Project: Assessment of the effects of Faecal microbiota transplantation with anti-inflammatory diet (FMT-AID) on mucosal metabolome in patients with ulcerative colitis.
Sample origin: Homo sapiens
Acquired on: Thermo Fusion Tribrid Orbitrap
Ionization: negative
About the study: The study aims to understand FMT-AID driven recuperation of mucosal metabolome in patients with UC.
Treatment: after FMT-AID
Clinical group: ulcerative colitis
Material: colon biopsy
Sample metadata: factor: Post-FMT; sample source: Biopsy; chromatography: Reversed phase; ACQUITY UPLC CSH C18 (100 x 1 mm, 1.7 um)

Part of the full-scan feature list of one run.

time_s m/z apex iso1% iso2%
43 301.0657 5.5e5 - -
43 168.0277 5.1e5 - -
43 331.0552 5.1e5 - -
43 144.0475 4.6e5 - -
43 131.0825 4.1e5 - -
43 314.0974 3.8e5 - -
43 287.0654 3.5e5 - -
43 114.0196 2.7e5 - -
43 251.9895 2.7e5 - -
43 325.0212 2.6e5 - -
43 236.0154 2.3e5 - -
45 146.0457 9.5e7 6 1
45 218.0313 4.3e7 - -
45 219.0276 3.5e7 17 18
45 262.0384 3.2e7 - -
45 132.0300 2.8e7 4 1
45 263.0347 2.2e7 3 2
45 217.0350 2.1e7 2 5
45 261.0421 2.0e7 - -
45 205.0140 1.1e7 2 2
45 306.0455 9.0e6 - -
45 128.0352 8.9e6 6 -
45 305.0491 6.6e6 - -
45 105.0171 6.3e6 1 5
45 260.0458 6.3e6 - -
45 307.0418 5.3e6 - -
45 216.0387 5.0e6 - -
45 293.0668 4.5e6 - -
45 175.0205 4.5e6 - -
45 174.0241 4.4e6 11 48
45 292.0704 3.3e6 - -
45 177.0190 3.0e6 - -
45 104.0208 2.8e6 - -
45 304.0527 2.7e6 - -
45 151.0225 2.5e6 - -
45 337.0739 2.4e6 - -
45 336.0775 2.3e6 - -
45 249.0214 2.2e6 - -
45 203.0213 2.0e6 - -
45 248.0248 2.0e6 - -
45 380.0846 1.6e6 - -
45 159.0084 1.5e6 - -
45 173.0278 1.5e6 - -
45 131.0136 1.3e6 8 18
45 150.0261 1.2e6 - -
45 172.0422 1.2e6 - -
45 158.0121 1.1e6 - -
45 260.0563 1.1e6 - -
45 259.0494 1.0e6 - -
45 130.0172 9.9e5 - -
45 203.0157 9.6e5 - -
45 202.0192 9.4e5 - -
45 335.0811 8.5e5 - -
45 236.0418 8.1e5 - -
45 220.0350 7.5e5 - -
45 318.0660 7.5e5 - -
45 288.0349 7.3e5 - -
45 291.0741 7.1e5 - -
45 149.0239 7.0e5 - -
45 379.0882 7.0e5 - -
45 259.0601 6.9e5 - -
45 247.0284 6.8e5 - -
45 264.0425 6.5e5 - -
45 303.0563 6.3e5 - -
45 319.0627 5.9e5 - -
45 215.0422 5.7e5 - -
45 115.0036 5.7e5 - -
45 350.0526 5.4e5 - -
45 280.0490 5.4e5 - -
45 193.0311 5.3e5 - -
45 333.0383 5.2e5 - -
45 349.0562 5.1e5 - -
45 232.0468 3.8e5 - -
45 289.1158 3.8e5 - -
45 279.0525 3.7e5 - -
45 189.0190 3.4e5 - -
45 103.0244 3.0e5 - -
45 147.0425 2.8e5 - -
45 201.0229 2.8e5 - -
45 252.9981 2.6e5 - -
45 361.0769 2.6e5 - -
45 188.0227 2.4e5 - -
46 204.0177 7.9e6 - -
46 130.0621 3.1e6 - -
46 88.0403 2.5e6 - -
46 204.0543 1.3e6 - -
46 445.0539 9.8e5 - -
46 198.0497 7.2e5 - -
46 248.0617 6.1e5 - -
46 160.9354 5.3e5 - -
46 299.0977 4.4e5 - -
46 533.1066 4.1e5 - -
46 263.0557 3.7e5 - -
46 488.1631 3.5e5 - -
46 367.1364 3.1e5 - -
46 157.0157 2.7e5 - -
48 425.0815 7.5e6 14 7
48 96.9695 2.3e6 - -
48 275.0734 2.1e6 - -
48 274.0771 1.9e6 - -
48 549.1683 1.6e6 - -
48 249.0768 1.3e6 - -
48 319.0804 1.1e6 - -
48 387.1151 1.1e6 - -
48 195.0511 9.3e5 - -
48 203.0674 5.6e5 - -
48 447.0635 5.1e5 - -
48 266.0884 5.0e5 - -
48 260.0891 4.1e5 - -
48 220.0826 3.8e5 - -
48 249.0403 3.1e5 - -
48 119.0349 3.0e5 - -
48 233.0780 2.9e5 - -
48 161.0262 2.5e5 - -
48 290.0999 2.4e5 - -
48 341.1095 2.3e5 - -
48 337.0568 2.3e5 - -
49 181.0717 3.7e6 - -
49 135.0298 2.7e6 5 -
49 322.0451 1.3e6 7 -
49 274.1049 9.6e5 - -
49 209.0667 9.5e5 - -
49 165.0404 9.1e5 - -
49 161.0626 3.8e5 - -
49 318.0601 3.8e5 - -
49 439.0866 3.7e5 - -
49 601.1402 3.4e5 - -
49 368.0599 3.2e5 - -
49 277.0334 3.2e5 - -
49 140.9765 2.7e5 - -
49 280.0360 2.6e5 - -
49 285.0193 2.5e5 - -
51 171.0430 2.5e6 - -
51 129.0193 1.2e6 - -
51 173.0400 8.4e5 - -
51 523.0587 8.3e5 - -
51 256.0598 6.5e5 - -
51 140.9938 5.6e5 - -
51 244.0231 4.3e5 - -
51 164.9570 3.6e5 - -
51 237.9889 2.9e5 - -
51 139.9975 2.7e5 - -
53 147.0298 1.8e6 5 -
53 215.0329 1.2e6 - -
53 241.0123 5.1e5 - -
53 142.9751 5.1e5 - -
53 217.0301 4.1e5 - -
53 132.8678 3.2e5 - -
53 420.0224 2.5e5 - -
55 267.0726 1.3e6 8 -
55 160.8421 1.0e6 - -
55 164.8361 2.8e5 - -
56 197.8079 3.9e7 - -
56 195.8114 3.2e7 - -
56 199.8047 1.9e7 - -
56 308.0993 8.3e6 11 1
56 226.9966 5.6e6 6 33
56 201.8019 4.0e6 - -
56 344.0761 7.7e5 12 30
56 216.9286 6.1e5 - -
58 96.9695 9.7e6 - -
58 191.0199 2.9e6 7 -
58 209.0304 1.5e6 6 -
58 288.9972 1.0e6 6 -
58 307.0078 7.9e5 - -
58 173.0092 4.9e5 - -
58 314.9060 4.4e5 - -
58 401.0582 4.4e5 11 -
58 469.0609 4.2e5 12 -
58 378.9821 4.1e5 - -
58 142.9986 3.1e5 - -
58 176.8367 3.0e5 - -
58 406.0677 2.8e5 - -
58 500.1268 2.8e5 20 -
58 476.9591 2.7e5 - -
58 383.0476 2.6e5 - -
58 99.0087 2.4e5 - -
60 133.0142 5.3e6 - -
60 175.0248 4.1e6 6 -
60 406.0763 2.4e6 - -
60 172.8426 1.0e6 - -
60 174.8397 9.9e5 - -
60 270.9865 9.2e5 5 -
60 568.1298 5.8e5 20 -
60 333.0599 4.9e5 9 -
60 451.0504 4.6e5 14 -
60 504.0537 3.1e5 13 -
63 275.0889 2.3e6 9 -
63 373.0661 5.9e5 - -
63 398.0267 2.6e5 - -
63 535.1193 2.3e5 - -
65 357.0000 5.9e6 7 2
65 519.0532 1.2e6 12 4
65 393.0448 7.7e5 10 11
65 241.8166 2.7e5 - -
65 243.8137 2.3e5 - -
67 133.0142 1.6e7 4 1
67 194.9470 5.2e6 - -
67 134.8945 4.7e6 - -
67 176.9360 3.0e6 - -
67 153.8686 2.5e6 - -
67 155.8657 1.7e6 - -
67 78.9589 1.6e6 - -
67 292.9240 1.3e6 - -
67 115.0036 1.2e6 3 -
67 275.0221 9.6e5 7 -
67 289.0336 9.1e5 9 -
67 134.9433 8.9e5 - -
67 454.9772 8.4e5 7 4
67 266.9681 8.2e5 4 -
67 230.9913 4.1e5 - -
67 259.8086 4.1e5 - -
67 387.0107 3.0e5 - -
67 252.9735 2.5e5 - -
67 412.8831 2.4e5 - -
69 96.9695 9.9e6 - -
69 132.9464 2.7e6 - -
69 196.8952 1.1e6 - -
69 111.0200 9.5e5 - -
69 152.0353 8.4e5 7 -
69 154.8688 2.7e5 - -
71 259.0229 1.6e7 7 2
71 420.0223 1.5e6 8 2
71 326.9893 8.8e5 6 -
71 257.8117 3.8e5 - -
71 489.0426 3.7e5 13 -
71 356.9920 2.6e5 - -
72 322.0452 2.9e6 8 1
72 245.0436 4.6e5 - -
72 429.0213 4.0e5 - -
72 341.0052 3.1e5 - -
72 582.0756 2.7e5 18 -
74 229.0121 2.8e6 5 -
74 231.0319 1.1e6 - -
74 168.9908 1.1e6 3 -
74 300.0497 8.2e5 9 -
74 259.0150 3.0e5 - -
74 358.9486 2.8e5 - -
76 89.0243 1.8e7 3 1
76 134.8946 6.3e6 - -
76 187.0420 1.9e6 - -
76 187.0014 7.1e5 - -
76 186.0457 5.0e5 - -
76 115.0208 3.3e5 - -
76 215.8865 3.2e5 - -
76 125.0011 2.7e5 - -
78 80.9747 2.2e6 - -
78 306.0772 2.0e6 10 3
78 135.8948 7.5e5 5 30
78 213.8894 5.4e5 - -
78 178.9517 4.7e5 - -
78 89.0252 4.0e5 - -
78 404.0543 3.6e5 - -
79 136.8917 2.1e6 - -
79 132.9004 3.2e5 - -
79 157.8627 3.0e5 - -
79 221.8347 2.5e5 - -
79 156.9253 2.4e5 - -
81 89.0244 1.4e7 4 -
81 134.8948 6.4e6 - -
81 154.9283 7.6e5 - -
81 110.9853 2.8e5 - -
83 96.9696 7.5e6 - -
83 264.9987 3.7e5 - -
83 197.8030 2.8e5 - -
85 167.0213 5.0e6 5 -
85 183.0163 8.6e5 6 -
85 427.0522 2.3e5 - -
87 197.8082 4.2e7 - -
87 199.8048 2.1e7 - -
87 135.0312 2.6e6 - -
87 316.9819 4.3e5 7 33
87 197.0226 4.0e5 - -
87 82.9719 3.4e5 - -
87 195.8170 2.5e5 - -
90 96.9697 2.7e6 - -
92 135.0313 1.6e7 6 -
92 171.0081 2.1e6 5 34
94 199.0376 1.9e6 3 1
94 205.8399 1.4e6 - -
94 174.0411 4.9e5 7 -
94 197.8135 2.8e5 - -
95 346.0569 1.3e6 10 -
99 197.8081 4.6e7 - -
99 195.8119 3.8e7 - -
99 199.8048 2.3e7 - -
99 201.8020 4.9e6 2 8
99 128.0354 1.3e6 - -
99 162.8392 9.1e5 3 50
99 196.8118 7.3e5 14 -
99 92.9281 6.2e5 - -
99 162.8425 5.1e5 - -
99 288.1210 4.5e5 12 -
99 94.9251 4.1e5 - -
101 116.9286 4.0e6 - -
101 193.8162 2.3e6 - -
101 198.8082 9.1e5 5 56
101 197.8030 4.0e5 - -
101 197.8124 2.5e5 - -
104 128.0354 6.2e6 - -
104 297.7341 2.7e5 12 47
106 413.6512 6.5e5 4 56
106 411.6542 6.1e5 - -
106 164.0122 2.6e5 - -
106 439.6856 2.4e5 - -
106 441.6826 2.4e5 - -
110 128.0354 9.5e6 6 1
110 205.8401 2.8e6 1 93
110 209.8341 8.4e5 - -
110 185.9943 5.9e5 5 31
110 214.9885 3.1e5 7 30
111 89.0244 2.7e6 - -
111 221.8522 1.1e6 23 93
111 125.8734 2.4e5 - -
111 220.8558 2.3e5 - -
113 215.8689 6.3e5 - -
113 217.8660 4.0e5 - -
113 218.8176 3.6e5 - -
113 225.0174 3.4e5 6 -
113 220.8147 3.3e5 - -
113 225.8978 3.2e5 - -
113 225.8463 3.0e5 - -
113 185.8754 2.7e5 15 40
115 91.0037 1.7e6 - -
117 255.8229 1.3e6 - -
117 257.8199 1.3e6 - -
117 288.8778 1.3e6 3 95
117 259.8169 4.1e5 - -
117 292.8718 3.6e5 - -
117 222.8303 2.8e5 - -
117 224.8273 2.6e5 - -
119 151.0263 1.3e7 5 -
119 116.9285 4.3e6 - -
119 117.9287 4.9e5 - -
119 214.0222 4.3e5 - -
119 196.0231 2.6e5 - -
122 191.0201 1.1e6 6 2
122 372.1061 9.5e5 14 -
122 180.0669 7.5e5 - -
122 160.9356 5.6e5 - -
122 395.0970 4.9e5 13 -
122 248.0546 3.4e5 10 -
124 279.0398 4.8e6 9 31
124 115.9209 1.2e6 3 -
124 117.0193 1.2e6 5 -
124 361.0901 3.1e5 10 -
126 306.0588 1.2e7 10 2
126 360.9994 6.4e5 7 2
126 341.0400 6.1e5 9 -
128 243.0629 1.5e7 10 1
128 289.0686 1.2e7 11 1
128 341.0310 6.7e5 8 4
128 111.0201 3.1e5 5 -
129 311.0506 9.6e5 9 1
129 387.9861 4.4e5 9 -
129 302.0463 3.5e5 9 6
131 144.9235 3.9e5 - -
133 89.0244 2.4e6 - -
133 91.0037 1.7e6 - -
136 130.0510 2.9e5 - -
138 103.0401 7.3e5 4 -
138 87.0087 2.8e5 - -
140 89.0244 2.4e6 - -
140 275.0108 2.4e5 5 -
142 91.0036 1.9e6 - -
142 189.0407 3.6e5 7 -
143 146.9660 1.3e6 - -
143 130.0510 8.0e5 5 -
149 115.0037 8.2e5 4 -
152 257.8197 2.4e5 - -
157 323.0294 1.3e6 - -
161 383.1153 2.8e5 12 -
162 350.1102 4.7e5 - -
164 160.9356 5.1e5 - -
171 89.0244 2.1e6 - -
175 89.0244 2.0e6 - -
175 103.0401 4.2e5 5 -
180 611.1463 1.4e6 23 7
180 633.1285 2.4e5 20 7
180 275.0180 2.3e5 - -
183 91.0036 1.8e6 - -
194 96.9601 1.2e6 - -
195 89.0244 2.0e6 - -
195 207.9314 8.1e5 3 -
199 91.0036 1.9e6 - -
201 96.9601 1.2e6 - -
211 190.9286 2.9e5 3 30
213 338.9896 6.5e5 - -
215 174.9562 6.2e5 - -
215 145.9309 3.6e5 - -
216 89.0244 1.5e6 - -
216 186.9039 2.3e5 - -
218 91.0036 2.0e6 - -
223 235.9265 1.5e6 - -
223 312.0957 1.1e6 11 -
223 207.9314 7.5e5 - -
223 346.0567 2.7e5 - -
225 112.9857 1.3e6 2 1
225 174.9562 6.2e5 - -
225 239.9034 3.3e5 - -
